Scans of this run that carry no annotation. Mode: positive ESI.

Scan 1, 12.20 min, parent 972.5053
171.1179	8
200.1045	6
214.1234	12
390.2458	12
400.2285	15
401.2361	6
420.1709	8
726.4410	7
739.4471	100
740.4516	97
741.4510	26
742.4529	9
753.4684	17
754.4630	18
755.4818	7
759.3915	15
760.4064	7
773.4056	49
774.4146	24
775.4047	20
910.5558	8
952.5691	5

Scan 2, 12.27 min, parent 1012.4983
1012.4982	100

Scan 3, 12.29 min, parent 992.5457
200.1060	9
209.1318	4
424.2046	8
425.2082	3
426.2037	4
434.1895	10
435.1931	4
436.1876	6
773.4078	95
774.4110	98
775.4071	100
776.4090	39
777.4120	7
930.5018	3
992.5533	10

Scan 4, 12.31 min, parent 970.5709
200.1059	6
209.1329	3
400.2269	6
404.2592	4
424.2025	8
434.1903	6
739.4460	12
740.4529	4
753.4617	47
754.4647	22
755.4664	4
773.4075	100
774.4108	22
775.4070	6
929.5024	4

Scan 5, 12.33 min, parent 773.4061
181.1351	8
198.0729	8
209.1314	31
213.1618	3
241.1552	3
343.1445	9
424.2047	78
425.2079	16
426.2013	19
434.1894	56
435.1916	9
436.1931	9
533.2597	4
537.2867	4
548.3476	5
565.2850	4
632.3246	4
675.3416	3
745.4105	9
746.4137	4
747.4111	3
773.4063	100

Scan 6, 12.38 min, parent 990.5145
200.1060	5
424.2049	5
434.1894	7
773.4077	100
774.4109	44
775.4073	29
776.4081	6

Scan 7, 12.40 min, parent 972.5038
200.1046	5
424.2048	10
434.1907	9
753.4625	4
754.4674	3
773.4073	100
774.4103	46
775.4066	31
776.4077	5

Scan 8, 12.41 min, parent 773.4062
181.1366	7
198.0721	5
209.1330	21
241.1633	3
325.1336	3
343.1444	5
424.2044	65
425.2114	12
426.2043	12
434.1863	45
435.1931	15
436.1847	13
449.2697	3
522.7237	3
537.2917	10
551.2618	3
565.2854	6
632.3304	8
674.3356	3
745.4200	7
746.4213	3
773.4070	100

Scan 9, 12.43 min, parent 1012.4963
1012.4980	100

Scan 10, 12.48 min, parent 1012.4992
1012.4993	100

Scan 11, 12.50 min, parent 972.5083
200.1045	5
424.2041	10
426.2004	4
434.1866	9
754.4571	3
773.4081	100
774.4103	50
775.4088	32
776.4005	7

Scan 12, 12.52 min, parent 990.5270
200.1061	5
424.2036	6
434.1887	8
773.4071	100
774.4108	43
775.4064	24
776.4097	5

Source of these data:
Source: Desmonostoc sp.
MS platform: impact
Run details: fraction: BB1; strain: Cc2 (strain 142)
Title: Fractionation of strain 142 and 5
